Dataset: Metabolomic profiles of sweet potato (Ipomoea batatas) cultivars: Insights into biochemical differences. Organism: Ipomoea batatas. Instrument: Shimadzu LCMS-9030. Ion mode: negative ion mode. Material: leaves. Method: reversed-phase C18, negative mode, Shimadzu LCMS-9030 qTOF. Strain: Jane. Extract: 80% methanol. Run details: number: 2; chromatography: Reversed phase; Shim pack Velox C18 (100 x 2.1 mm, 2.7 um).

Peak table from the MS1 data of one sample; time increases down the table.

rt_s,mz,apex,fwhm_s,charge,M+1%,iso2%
191,710.120,1.8e3,3,-,-,-
191,710.032,1.6e3,6,-,-,-
191,709.738,9.6e2,6,-,-,-
191,707.557,2.8e3,2,-,-,-
191,353.485,2.8e3,18,-,-,-
191,353.723,2.6e3,8,-,-,-
191,353.833,2.2e3,3,-,-,-
191,353.945,2.2e3,18,3,97,-
191,709.587,2.0e3,6,1,58,-
191,707.490,1.6e3,3,-,-,-
191,730.304,1.6e3,4,-,-,-
191,354.565,1.1e3,8,-,-,-
192,708.902,3.2e3,11,2,47,-
192,353.597,3.1e3,8,-,-,-
192,353.657,2.7e3,10,-,-,-
192,353.510,2.7e3,11,-,-,-
192,353.700,2.4e3,13,-,-,-
192,708.489,2.2e3,8,-,-,-
192,709.492,1.8e3,10,-,-,-
192,914.699,9.6e2,13,-,-,-
192,325.093,2.0e3,14,-,-,-
192,354.366,1.9e3,22,-,-,-
192,707.710,1.8e3,7,-,-,-
192,708.676,1.6e3,9,-,-,-
192,728.175,3.1e3,13,-,-,-
192,659.161,2.9e3,11,-,-,-
192,355.205,2.1e3,16,1,20,-
192,353.305,2.1e3,4,-,-,-
192,354.345,2.0e3,20,-,-,-
192,709.624,1.6e3,7,3,111,-
192,354.484,1.4e3,22,-,-,-
192,178.994,9.4e2,1,-,-,-
192,354.587,9.1e2,4,-,-,-
192,710.557,8.8e2,5,-,-,-
192,708.459,2.6e3,9,-,-,-
192,481.001,9.3e2,25,-,-,-
192,709.278,9.1e2,3,-,-,-
193,702.123,1.1e3,4,-,-,-
193,161.024,9.8e2,8,-,-,-
193,708.079,2.5e3,6,-,-,-
193,353.365,2.3e3,16,-,-,-
193,708.306,2.3e3,7,-,-,-
193,354.457,1.7e3,18,-,-,-
193,680.139,1.7e3,8,-,-,-
193,709.912,1.5e3,6,2,51,-
193,709.699,1.0e3,7,-,-,-
193,192.026,9.3e2,2,-,-,-
193,356.098,3.5e3,19,-,-,-
193,353.578,2.8e3,14,-,-,-
193,706.173,2.6e3,16,-,-,-
193,707.962,2.4e3,8,-,-,-
193,353.416,2.1e3,12,-,-,-
193,354.302,2.1e3,22,-,-,-
193,762.104,1.9e3,20,1,46,-
193,354.433,1.5e3,21,-,-,-
193,730.324,1.4e3,1,-,-,-
193,436.074,1.0e3,25,-,-,-
193,749.155,2.0e3,23,1,45,-
193,729.343,1.6e3,1,-,-,-
193,709.835,1.1e3,2,-,-,-
193,354.186,1.4e3,21,-,-,-
193,353.443,1.3e3,5,-,-,-
194,709.053,2.4e3,9,2,52,-
194,708.137,1.7e3,3,-,-,-
194,709.303,1.1e3,2,1,53,-
194,354.033,1.7e3,18,-,-,-
194,443.083,1.5e3,22,-,-,-
194,453.060,1.0e3,3,-,-,-
194,353.554,2.4e3,15,-,-,-
194,746.142,1.9e3,19,-,-,-
195,707.667,2.3e3,4,-,-,-
195,353.363,1.9e3,3,-,-,-
195,709.872,1.2e3,2,-,-,-
195,707.070,1.0e3,2,-,-,-
195,660.160,1.4e3,11,-,-,-
195,707.984,2.6e3,3,-,-,-
195,709.089,2.1e3,1,-,-,-
195,709.810,1.2e3,2,3,105,-
195,379.544,9.1e2,10,-,-,-
195,353.277,1.2e3,4,-,-,-
195,708.061,1.2e3,2,-,-,-
195,407.007,1.2e3,20,-,-,-
196,708.476,1.7e3,3,-,-,-
196,707.469,2.0e3,3,-,-,-
196,354.055,1.3e3,5,-,-,-
196,730.291,1.1e3,2,-,-,-
196,729.342,1.1e3,3,-,-,-
196,708.008,3.1e3,2,-,-,-
196,708.959,1.7e3,2,-,-,-
196,453.012,1.5e3,21,-,-,-
196,707.516,1.2e3,1,-,-,-
197,452.005,2.1e3,18,-,-,-
197,353.026,2.8e3,2,-,-,-
197,708.096,2.0e3,2,-,-,-
197,391.045,1.3e3,9,-,-,-
197,707.821,9.1e2,2,-,-,-
197,707.548,1.5e3,3,-,-,-
198,707.887,9.1e2,2,-,-,-
198,484.104,3.0e3,7,-,-,-
198,353.510,9.6e2,2,-,-,-
198,353.222,2.2e3,3,-,-,-
198,437.043,1.4e3,10,-,-,-
198,467.160,1.3e3,6,-,-,-
199,411.047,2.8e3,9,1,22,-
199,439.214,2.4e3,1,-,-,-
199,422.079,2.8e3,13,-,-,-
199,376.073,2.1e3,12,-,-,-
199,721.201,9.6e2,5,-,-,-
199,353.608,1.1e3,1,-,-,-
199,485.107,1.0e3,7,-,-,-
200,353.953,9.4e2,2,-,-,-
200,728.155,2.5e3,6,-,-,-
200,416.084,1.1e3,28,-,-,-
200,708.331,2.5e3,1,-,-,-
200,611.162,1.4e3,5,-,-,-
200,815.167,3.5e3,7,1,42,-
200,367.104,1.9e3,7,-,-,-
200,413.045,1.1e3,9,-,-,-
200,443.058,2.1e3,9,-,-,-
200,793.185,1.4e3,7,-,-,-
200,353.314,9.3e2,2,-,-,-
201,353.297,1.3e3,2,-,-,-
201,361.096,1.0e3,8,-,-,-
201,599.200,3.0e3,8,-,-,-
201,879.186,1.1e3,4,-,-,-
201,417.081,1.8e3,9,-,-,-
201,708.349,1.3e3,1,-,-,-
201,537.062,9.8e2,5,-,-,-
202,600.202,1.2e3,6,-,-,-
202,665.174,1.1e3,5,-,-,-
202,461.071,3.4e3,10,-,-,-
202,753.195,9.4e2,6,-,-,-
202,492.151,2.0e3,5,-,-,-
203,509.131,1.1e3,5,-,-,-
203,637.142,1.0e3,4,-,-,-
203,353.338,1.2e3,2,-,-,-
203,462.074,8.9e2,10,-,-,-
203,439.219,2.1e3,1,-,-,-
203,511.146,2.3e3,5,1,35,-
203,449.085,1.0e3,21,-,-,-
204,411.128,1.3e3,4,-,-,-
204,398.110,1.3e3,6,-,-,-
204,499.110,1.0e3,7,-,-,-
204,400.101,1.4e3,7,-,-,-
204,537.198,1.2e3,4,-,-,-
204,717.166,9.6e2,4,-,-,-
205,443.193,2.6e3,4,1,33,-
205,293.124,1.2e3,8,-,-,-
205,439.194,1.2e3,2,-,-,-
205,157.050,9.5e2,5,-,-,-
205,431.216,9.1e2,5,-,-,-
205,695.184,2.7e3,5,1,39,-
205,353.200,2.2e3,7,-,-,-
206,478.157,1.5e3,5,-,-,-
206,439.224,1.9e3,4,-,-,-
206,357.119,1.4e3,8,-,-,-
206,233.067,9.7e2,4,-,-,-
206,409.077,1.4e3,5,-,-,-
206,545.151,1.3e3,4,-,-,-
207,351.129,1.1e3,4,-,-,-
207,515.130,1.7e3,1,-,-,-
207,473.131,1.7e3,3,-,-,-
207,466.021,1.4e3,6,-,-,-
207,383.099,2.6e3,5,1,28,-
207,413.167,1.9e3,8,-,-,-
207,417.105,1.1e3,4,-,-,-
207,449.204,9.0e2,6,-,-,-
207,439.214,2.2e3,2,-,-,-
207,505.157,1.3e3,4,-,-,-
208,501.132,9.8e2,4,-,-,-
208,297.062,1.5e3,3,-,-,-
208,545.048,1.0e3,3,-,-,-
208,391.065,1.0e3,4,-,-,-
208,467.126,1.3e3,5,-,-,-
208,207.051,1.1e3,4,-,-,-
208,549.125,1.3e3,4,-,-,-
209,371.097,2.6e3,3,-,-,-
209,423.090,1.1e3,14,-,-,-
209,467.015,1.1e3,4,-,-,-
209,225.062,9.0e2,13,-,-,-
209,662.130,1.9e3,5,-,-,-
209,555.113,3.5e3,3,1,34,-
209,636.140,2.5e3,5,1,38,-
209,533.274,2.1e3,3,-,-,-
209,347.135,1.7e3,3,-,-,-
209,826.221,9.3e2,3,1,63,-
210,533.257,1.2e3,1,-,-,-
210,353.199,1.9e3,2,-,-,-
210,557.103,8.9e2,2,-,-,-
210,457.136,2.9e3,4,-,-,-
210,441.162,2.5e3,5,1,22,-
210,910.213,1.1e3,5,-,-,-
210,839.206,1.2e3,8,-,-,-
211,631.107,9.8e2,3,-,-,-
211,971.244,9.5e2,3,-,-,-
211,458.140,9.3e2,3,-,-,-
211,751.148,2.2e3,4,1,39,-
211,453.012,1.1e3,6,-,-,-
211,437.041,1.1e3,6,-,-,-
211,354.720,1.0e3,5,-,-,-
